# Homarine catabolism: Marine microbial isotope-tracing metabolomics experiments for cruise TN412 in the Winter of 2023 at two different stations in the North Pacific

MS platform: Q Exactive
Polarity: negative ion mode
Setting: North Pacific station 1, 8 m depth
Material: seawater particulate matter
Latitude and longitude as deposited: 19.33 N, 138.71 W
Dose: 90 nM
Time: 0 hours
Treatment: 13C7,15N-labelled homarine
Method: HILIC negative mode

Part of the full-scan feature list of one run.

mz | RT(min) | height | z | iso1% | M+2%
159.067 | 18.70 | 3.6e4 | - | - | -
148.112 | 18.71 | 3.9e4 | - | - | -
226.927 | 18.71 | 3.3e4 | - | - | -
175.062 | 18.73 | 4.6e4 | - | - | -
99.008 | 18.73 | 2.9e4 | - | - | -
186.933 | 18.76 | 4.7e4 | - | - | -
134.894 | 18.76 | 4.4e4 | - | - | -
228.070 | 18.76 | 4.1e4 | - | - | -
78.918 | 18.76 | 3.8e4 | - | - | -
224.930 | 18.76 | 3.4e4 | - | - | -
82.960 | 18.76 | 3.1e4 | - | - | -
254.932 | 18.78 | 5.0e4 | - | - | -
99.019 | 18.78 | 4.8e4 | - | - | -
71.013 | 18.78 | 4.7e4 | - | - | -
266.929 | 18.78 | 4.4e4 | - | - | -
328.879 | 18.78 | 3.1e4 | - | - | -
148.961 | 18.78 | 2.6e4 | - | - | -
120.971 | 18.79 | 2.4e5 | - | - | -
61.001 | 18.79 | 1.6e5 | - | - | -
125.035 | 18.79 | 3.5e4 | - | - | -
138.940 | 18.79 | 2.4e4 | - | - | -
152.983 | 18.79 | 2.4e4 | - | - | -
61.004 | 18.82 | 4.4e4 | - | - | -
84.019 | 18.82 | 2.7e4 | - | - | -
276.901 | 18.87 | 4.2e4 | - | - | -
115.003 | 18.87 | 3.1e4 | - | - | -
165.040 | 18.87 | 2.1e4 | - | - | -
328.925 | 18.89 | 6.3e4 | - | - | -
200.957 | 18.90 | 7.4e4 | - | - | -
96.976 | 18.90 | 2.2e4 | - | - | -
122.035 | 18.92 | 7.7e4 | - | - | -
189.078 | 18.92 | 3.9e4 | - | - | -
119.024 | 18.92 | 3.4e4 | - | - | -
136.948 | 18.93 | 2.5e4 | - | - | -
111.019 | 18.95 | 3.4e4 | - | - | -
111.937 | 18.95 | 2.2e4 | - | - | -
123.714 | 18.95 | 1.9e4 | - | - | -
139.937 | 18.96 | 5.2e4 | - | - | -
97.040 | 18.96 | 4.0e4 | - | - | -
151.039 | 18.96 | 3.2e4 | - | - | -
211.278 | 18.96 | 2.9e4 | - | - | -
212.876 | 18.96 | 2.7e4 | - | - | -
190.918 | 18.96 | 2.7e4 | - | - | -
186.078 | 18.96 | 2.5e4 | - | - | -
61.027 | 18.98 | 7.8e4 | - | - | -
234.945 | 18.98 | 3.5e4 | - | - | -
235.121 | 18.98 | 3.0e4 | - | - | -
65.997 | 19.00 | 5.8e4 | - | - | -
108.019 | 19.00 | 4.7e4 | - | - | -
115.920 | 19.00 | 2.9e4 | - | - | -
120.056 | 19.01 | 8.7e4 | - | - | -
134.035 | 19.01 | 6.8e4 | - | - | -
107.024 | 19.01 | 6.3e4 | - | - | -
162.067 | 19.01 | 4.0e4 | - | - | -
99.019 | 19.01 | 4.0e4 | - | - | -
159.067 | 19.01 | 3.9e4 | - | - | -
138.066 | 19.01 | 3.7e4 | - | - | -
177.078 | 19.01 | 3.1e4 | - | - | -
161.046 | 19.01 | 2.8e4 | - | - | -
113.035 | 19.01 | 2.7e4 | - | - | -
160.051 | 19.01 | 2.6e4 | - | - | -
121.051 | 19.04 | 6.9e4 | - | - | -
125.035 | 19.04 | 3.6e4 | - | - | -
112.998 | 19.04 | 2.3e4 | - | - | -
61.017 | 19.06 | 7.4e4 | - | - | -
111.055 | 19.06 | 3.7e4 | - | - | -
124.051 | 19.08 | 5.2e4 | - | - | -
61.009 | 19.08 | 3.3e4 | - | - | -
276.847 | 19.08 | 3.2e4 | - | - | -
283.630 | 19.09 | 3.3e4 | - | - | -
143.071 | 19.11 | 4.0e4 | - | - | -
316.831 | 19.13 | 7.5e4 | - | - | -
360.846 | 19.13 | 6.9e4 | - | - | -
111.936 | 19.13 | 3.3e4 | - | - | -
502.749 | 19.13 | 3.0e4 | - | - | -
320.853 | 19.14 | 1.9e5 | - | - | -
500.773 | 19.14 | 1.2e5 | - | - | -
522.755 | 19.14 | 8.4e4 | - | - | -
194.906 | 19.14 | 7.8e4 | - | - | -
403.793 | 19.14 | 6.2e4 | - | - | -
276.839 | 19.14 | 5.6e4 | - | - | -
322.849 | 19.14 | 5.5e4 | - | - | -
282.856 | 19.16 | 2.3e5 | - | - | -
78.958 | 19.16 | 1.9e5 | - | - | -
478.791 | 19.16 | 1.3e5 | - | - | -
250.871 | 19.16 | 1.1e5 | - | - | -
524.731 | 19.16 | 8.9e4 | - | - | -
240.896 | 19.16 | 8.1e4 | - | - | -
257.865 | 19.16 | 6.1e4 | - | - | -
414.785 | 19.16 | 5.0e4 | - | - | -
544.738 | 19.16 | 4.5e4 | - | - | -
279.847 | 19.16 | 4.5e4 | - | - | -
189.078 | 19.16 | 3.3e4 | - | - | -
123.757 | 19.16 | 2.1e4 | - | - | -
146.920 | 19.17 | 7.5e4 | - | - | -
398.831 | 19.17 | 3.3e4 | - | - | -
358.838 | 19.19 | 2.2e5 | - | - | -
261.862 | 19.19 | 1.1e5 | - | - | -
268.857 | 19.19 | 8.5e4 | - | - | -
546.713 | 19.19 | 6.6e4 | - | - | -
294.850 | 19.19 | 5.4e4 | - | - | -
271.865 | 19.20 | 4.3e4 | - | - | -
358.850 | 19.20 | 4.0e4 | - | - | -
82.960 | 19.22 | 5.0e4 | - | - | -
157.011 | 19.22 | 4.4e4 | - | - | -
300.854 | 19.22 | 3.5e4 | - | - | -
215.009 | 19.22 | 2.4e4 | - | - | -
394.821 | 19.24 | 2.9e4 | - | - | -
100.039 | 19.24 | 2.6e4 | - | - | -
61.037 | 19.25 | 4.1e4 | - | - | -
214.081 | 19.27 | 1.1e5 | - | - | -
141.001 | 19.28 | 8.9e4 | - | - | -
133.051 | 19.28 | 5.6e4 | - | - | -
137.035 | 19.28 | 4.6e4 | - | - | -
256.236 | 19.28 | 4.4e4 | - | - | -
112.998 | 19.28 | 4.2e4 | - | - | -
146.024 | 19.28 | 3.8e4 | - | - | -
189.078 | 19.28 | 3.6e4 | - | - | -
61.017 | 19.30 | 5.6e4 | - | - | -
143.915 | 19.30 | 2.7e4 | - | - | -
148.112 | 19.32 | 4.3e4 | - | - | -
97.040 | 19.32 | 4.0e4 | - | - | -
99.019 | 19.33 | 3.7e4 | - | - | -
151.039 | 19.33 | 3.1e4 | - | - | -
234.945 | 19.36 | 4.2e4 | - | - | -
314.886 | 19.36 | 4.0e4 | - | - | -
61.002 | 19.38 | 1.5e5 | - | - | -
171.067 | 19.38 | 6.9e4 | - | - | -
107.024 | 19.38 | 6.3e4 | - | - | -
284.268 | 19.38 | 3.4e4 | - | - | -
96.008 | 19.38 | 3.0e4 | - | - | -
180.958 | 19.40 | 3.7e4 | - | - | -
115.920 | 19.40 | 3.5e4 | - | - | -
140.965 | 19.41 | 3.8e4 | - | - | -
199.170 | 19.43 | 4.7e4 | - | - | -
114.935 | 19.43 | 3.0e4 | - | - | -
292.917 | 19.43 | 2.0e4 | - | - | -
158.934 | 19.46 | 3.6e4 | - | - | -
137.035 | 19.46 | 3.0e4 | - | - | -
228.932 | 19.47 | 5.6e4 | - | - | -
328.925 | 19.47 | 5.2e4 | - | - | -
61.002 | 19.49 | 1.9e5 | - | - | -
61.027 | 19.49 | 6.9e4 | - | - | -
337.906 | 19.49 | 3.7e4 | - | - | -
156.939 | 19.49 | 3.5e4 | - | - | -
300.905 | 19.49 | 3.0e4 | - | - | -
71.013 | 19.51 | 5.0e4 | - | - | -
234.933 | 19.51 | 2.8e4 | - | - | -
116.079 | 19.52 | 2.8e4 | - | - | -
123.901 | 19.54 | 2.2e4 | - | - | -
61.006 | 19.55 | 2.9e4 | - | - | -
211.278 | 19.57 | 3.6e4 | - | - | -
115.920 | 19.57 | 2.9e4 | - | - | -
214.081 | 19.58 | 1.3e5 | - | - | -
173.104 | 19.58 | 4.8e4 | - | - | -
376.861 | 19.60 | 3.9e4 | - | - | -
148.961 | 19.60 | 2.2e4 | - | - | -
145.051 | 19.62 | 2.3e5 | - | - | -
136.051 | 19.62 | 2.1e5 | - | - | -
82.029 | 19.62 | 2.0e5 | - | - | -
148.051 | 19.62 | 1.9e5 | - | - | -
122.035 | 19.62 | 1.7e5 | - | - | -
81.045 | 19.62 | 1.7e5 | - | - | -
66.009 | 19.62 | 1.7e5 | - | - | -
163.062 | 19.62 | 1.5e5 | - | - | -
107.024 | 19.62 | 1.4e5 | - | - | -
134.035 | 19.62 | 1.4e5 | - | - | -
95.024 | 19.62 | 1.4e5 | - | - | -
131.035 | 19.62 | 1.3e5 | - | - | -
121.051 | 19.62 | 1.3e5 | - | - | -
65.997 | 19.62 | 1.3e5 | - | - | -
120.056 | 19.62 | 1.3e5 | - | - | -
105.045 | 19.62 | 1.2e5 | - | - | -
125.035 | 19.62 | 1.1e5 | - | - | -
110.035 | 19.62 | 1.1e5 | - | - | -
118.040 | 19.62 | 1.1e5 | - | - | -
82.040 | 19.62 | 1.0e5 | - | - | -
150.067 | 19.62 | 9.6e4 | - | - | -
123.055 | 19.62 | 9.5e4 | - | - | -
133.051 | 19.62 | 9.4e4 | - | - | -
124.051 | 19.62 | 8.8e4 | - | - | -
93.008 | 19.62 | 8.8e4 | - | - | -
121.040 | 19.62 | 8.7e4 | - | - | -
130.040 | 19.62 | 8.6e4 | - | - | -
159.067 | 19.62 | 8.1e4 | - | - | -
111.055 | 19.62 | 7.8e4 | - | - | -
157.051 | 19.62 | 7.7e4 | - | - | -
147.067 | 19.62 | 7.6e4 | - | - | -
108.019 | 19.62 | 7.2e4 | - | - | -
97.040 | 19.62 | 7.1e4 | - | - | -
90.009 | 19.62 | 7.0e4 | - | - | -
175.062 | 19.62 | 6.5e4 | - | - | -
96.008 | 19.62 | 6.5e4 | - | - | -
138.066 | 19.62 | 6.4e4 | - | - | -
111.019 | 19.62 | 6.3e4 | - | - | -
69.008 | 19.62 | 6.1e4 | - | - | -
160.051 | 19.62 | 5.7e4 | - | - | -
149.046 | 19.62 | 5.4e4 | - | - | -
187.062 | 19.62 | 4.9e4 | - | - | -
94.029 | 19.62 | 4.8e4 | - | - | -
177.078 | 19.62 | 4.6e4 | - | - | -
152.046 | 19.62 | 4.5e4 | - | - | -
119.024 | 19.62 | 4.1e4 | - | - | -
138.030 | 19.62 | 3.8e4 | - | - | -
173.083 | 19.62 | 3.7e4 | - | - | -
78.958 | 19.62 | 3.3e4 | - | - | -
139.050 | 19.62 | 3.2e4 | - | - | -
72.008 | 19.62 | 3.0e4 | - | - | -
171.067 | 19.63 | 9.0e4 | - | - | -
61.017 | 19.63 | 5.7e4 | - | - | -
186.078 | 19.63 | 4.9e4 | - | - | -
156.939 | 19.63 | 3.5e4 | - | - | -
226.931 | 19.63 | 2.8e4 | - | - | -
61.036 | 19.65 | 7.2e4 | - | - | -
78.918 | 19.65 | 3.3e4 | - | - | -
212.876 | 19.65 | 3.1e4 | - | - | -
165.019 | 19.65 | 2.9e4 | - | - | -
112.998 | 19.65 | 2.7e4 | - | - | -
250.948 | 19.66 | 1.3e5 | - | - | -
266.930 | 19.66 | 4.8e4 | - | - | -
144.975 | 19.66 | 2.9e4 | - | - | -
118.926 | 19.66 | 2.0e4 | - | - | -
198.954 | 19.70 | 3.1e4 | - | - | -
256.891 | 19.73 | 2.7e4 | - | - | -
136.948 | 19.73 | 2.3e4 | - | - | -
61.027 | 19.74 | 6.6e4 | - | - | -
318.858 | 19.76 | 1.7e5 | - | - | -
152.983 | 19.76 | 3.3e4 | - | - | -
101.035 | 19.76 | 2.3e4 | - | - | -
340.840 | 19.78 | 4.4e4 | - | - | -
150.030 | 19.78 | 2.5e4 | - | - | -
186.078 | 19.79 | 4.5e4 | - | - | -
134.071 | 19.79 | 3.7e4 | - | - | -
110.043 | 19.79 | 3.1e4 | - | - | -
72.008 | 19.79 | 3.1e4 | - | - | -
164.046 | 19.79 | 3.1e4 | - | - | -
84.019 | 19.79 | 3.0e4 | - | - | -
173.046 | 19.79 | 2.9e4 | - | - | -
140.046 | 19.79 | 2.7e4 | - | - | -
115.003 | 19.79 | 2.7e4 | - | - | -
161.046 | 19.79 | 2.7e4 | - | - | -
61.008 | 19.81 | 3.3e4 | - | - | -
61.001 | 19.82 | 2.4e5 | - | - | -
254.919 | 19.82 | 9.4e4 | - | - | -
262.908 | 19.82 | 6.6e4 | - | - | -
118.926 | 19.82 | 4.6e4 | - | - | -
100.003 | 19.82 | 2.4e4 | - | - | -
138.030 | 19.82 | 2.3e4 | - | - | -
143.915 | 19.82 | 2.2e4 | - | - | -
113.035 | 19.84 | 4.5e4 | - | - | -
96.056 | 19.84 | 3.4e4 | - | - | -
276.901 | 19.84 | 3.2e4 | - | - | -
139.050 | 19.84 | 2.7e4 | - | - | -
103.998 | 19.84 | 2.5e4 | - | - | -
100.039 | 19.85 | 4.2e4 | - | - | -
143.071 | 19.85 | 3.7e4 | - | - | -
167.057 | 19.85 | 2.3e4 | - | - | -
110.024 | 19.85 | 2.3e4 | - | - | -
214.080 | 19.87 | 1.1e5 | - | - | -
122.035 | 19.87 | 9.1e4 | - | - | -
133.040 | 19.89 | 2.7e4 | - | - | -
148.961 | 19.89 | 2.6e4 | - | - | -
256.236 | 19.90 | 4.7e4 | - | - | -
157.011 | 19.90 | 3.7e4 | - | - | -
87.019 | 19.90 | 3.2e4 | - | - | -
178.975 | 19.93 | 2.8e4 | - | - | -
226.928 | 19.93 | 2.6e4 | - | - | -
173.083 | 19.95 | 3.6e4 | - | - | -
156.939 | 19.95 | 3.1e4 | - | - | -
114.935 | 19.95 | 2.0e4 | - | - | -
314.886 | 19.97 | 3.5e4 | - | - | -
71.013 | 19.98 | 3.3e4 | - | - | -
256.891 | 20.01 | 3.7e4 | - | - | -
144.975 | 20.01 | 2.7e4 | - | - | -
93.017 | 20.01 | 2.1e4 | - | - | -
146.024 | 20.05 | 3.9e4 | - | - | -
283.630 | 20.05 | 3.3e4 | - | - | -
228.070 | 20.08 | 5.0e4 | - | - | -
66.009 | 20.09 | 6.3e4 | - | - | -
158.934 | 20.09 | 2.3e4 | - | - | -
143.915 | 20.11 | 2.6e4 | - | - | -
189.078 | 20.12 | 4.6e4 | - | - | -
237.124 | 20.12 | 4.1e4 | - | - | -
314.886 | 20.12 | 4.0e4 | - | - | -
292.917 | 20.12 | 2.7e4 | - | - | -
122.035 | 20.14 | 9.0e4 | - | - | -
98.966 | 20.14 | 4.9e4 | - | - | -
186.078 | 20.14 | 3.7e4 | - | - | -
156.939 | 20.14 | 3.4e4 | - | - | -
220.936 | 20.14 | 2.6e4 | - | - | -
199.170 | 20.16 | 3.5e4 | - | - | -
143.071 | 20.16 | 2.9e4 | - | - | -
61.026 | 20.17 | 6.0e4 | - | - | -
234.945 | 20.17 | 4.3e4 | - | - | -
226.928 | 20.17 | 3.1e4 | - | - | -
300.905 | 20.17 | 2.9e4 | - | - | -
214.081 | 20.19 | 1.2e5 | - | - | -
102.055 | 20.20 | 4.8e4 | - | - | -
157.011 | 20.22 | 3.3e4 | - | - | -
115.920 | 20.24 | 3.5e4 | - | - | -
234.957 | 20.24 | 2.9e4 | - | - | -
61.017 | 20.25 | 5.3e4 | - | - | -
80.011 | 20.25 | 4.6e4 | - | - | -
78.958 | 20.25 | 4.2e4 | - | - | -
67.029 | 20.25 | 3.2e4 | - | - | -
165.040 | 20.25 | 2.7e4 | - | - | -
133.040 | 20.27 | 3.5e4 | - | - | -
116.024 | 20.27 | 3.5e4 | - | - | -
94.029 | 20.27 | 3.0e4 | - | - | -
96.056 | 20.27 | 2.8e4 | - | - | -
113.023 | 20.30 | 2.9e4 | - | - | -
144.056 | 20.33 | 4.2e4 | - | - | -
292.917 | 20.33 | 3.5e4 | - | - | -
61.009 | 20.33 | 3.3e4 | - | - | -
226.928 | 20.35 | 3.0e4 | - | - | -
228.940 | 20.38 | 3.9e4 | - | - | -
115.920 | 20.38 | 2.9e4 | - | - | -
78.918 | 20.38 | 2.9e4 | - | - | -
268.921 | 20.38 | 2.5e4 | - | - | -
194.906 | 20.38 | 2.3e4 | - | - | -
71.013 | 20.39 | 4.4e4 | - | - | -
112.998 | 20.39 | 3.6e4 | - | - | -
103.998 | 20.39 | 3.2e4 | - | - | -
84.019 | 20.39 | 2.6e4 | - | - | -
166.062 | 20.41 | 3.4e4 | - | - | -
95.979 | 20.43 | 3.5e4 | - | - | -
122.035 | 20.44 | 1.2e5 | - | - | -
66.009 | 20.44 | 6.9e4 | - | - | -
61.027 | 20.44 | 6.5e4 | - | - | -
140.046 | 20.44 | 3.1e4 | - | - | -
160.051 | 20.44 | 2.8e4 | - | - | -
107.037 | 20.44 | 2.6e4 | - | - | -
118.926 | 20.44 | 2.4e4 | - | - | -
284.268 | 20.46 | 2.5e4 | - | - | -
220.949 | 20.47 | 2.9e4 | - | - | -
171.138 | 20.49 | 5.4e4 | - | - | -
67.029 | 20.49 | 3.5e4 | - | - | -
211.278 | 20.49 | 3.1e4 | - | - | -
96.996 | 20.49 | 2.9e4 | - | - | -
224.930 | 20.49 | 2.6e4 | - | - | -
123.755 | 20.49 | 1.9e4 | - | - | -
113.035 | 20.51 | 3.4e4 | - | - | -
199.170 | 20.51 | 3.4e4 | - | - | -
82.960 | 20.51 | 2.7e4 | - | - | -
61.036 | 20.52 | 8.1e4 | - | - | -
76.981 | 20.52 | 2.6e4 | - | - | -
127.050 | 20.52 | 2.5e4 | - | - | -
249.970 | 20.54 | 4.2e4 | - | - | -
120.988 | 20.54 | 3.0e4 | - | - | -
173.083 | 20.54 | 2.3e4 | - | - | -
127.039 | 20.55 | 2.3e4 | - | - | -
61.037 | 20.57 | 3.1e4 | - | - | -
61.027 | 20.59 | 6.6e4 | - | - | -
283.629 | 20.59 | 2.9e4 | - | - | -
61.002 | 20.60 | 2.1e5 | - | - | -
140.965 | 20.60 | 2.8e4 | - | - | -
134.072 | 20.60 | 2.8e4 | - | - | -
103.998 | 20.60 | 2.4e4 | - | - | -
226.927 | 20.62 | 3.0e4 | - | - | -
256.236 | 20.62 | 2.9e4 | - | - | -
61.027 | 20.63 | 5.9e4 | - | - | -
123.019 | 20.63 | 2.5e4 | - | - | -
110.043 | 20.65 | 2.5e4 | - | - | -
84.019 | 20.65 | 2.5e4 | - | - | -
268.933 | 20.65 | 2.3e4 | - | - | -
143.071 | 20.66 | 3.4e4 | - | - | -
138.940 | 20.66 | 2.3e4 | - | - | -
190.073 | 20.66 | 2.3e4 | - | - | -
127.050 | 20.68 | 2.7e4 | - | - | -
146.072 | 20.70 | 3.1e4 | - | - | -
91.039 | 20.71 | 3.0e4 | - | - | -
254.944 | 20.71 | 1.9e4 | - | - | -
156.939 | 20.73 | 3.4e4 | - | - | -
214.082 | 20.74 | 9.6e4 | - | - | -
189.078 | 20.74 | 4.3e4 | - | - | -
160.051 | 20.74 | 3.5e4 | - | - | -
256.891 | 20.74 | 2.6e4 | - | - | -
172.062 | 20.78 | 3.4e4 | - | - | -
208.953 | 20.78 | 2.0e4 | - | - | -
256.236 | 20.79 | 3.9e4 | - | - | -
87.019 | 20.79 | 3.4e4 | - | - | -
136.948 | 20.79 | 3.2e4 | - | - | -
118.926 | 20.81 | 2.8e4 | - | - | -
61.027 | 20.82 | 5.7e4 | - | - | -
328.925 | 20.82 | 3.1e4 | - | - | -
116.959 | 20.82 | 1.9e4 | - | - | -
122.035 | 20.84 | 1.3e5 | - | - | -
227.058 | 20.84 | 1.9e4 | - | - | -
131.035 | 20.86 | 9.1e4 | - | - | -
177.078 | 20.86 | 4.6e4 | - | - | -
173.046 | 20.86 | 4.4e4 | - | - | -
144.056 | 20.86 | 4.4e4 | - | - | -
61.010 | 20.86 | 3.8e4 | - | - | -
72.008 | 20.87 | 3.1e4 | - | - | -
224.930 | 20.87 | 2.3e4 | - | - | -
152.983 | 20.89 | 4.1e4 | - | - | -
71.013 | 20.89 | 4.0e4 | - | - | -
135.055 | 20.89 | 3.7e4 | - | - | -
116.024 | 20.89 | 3.7e4 | - | - | -
96.056 | 20.89 | 3.2e4 | - | - | -
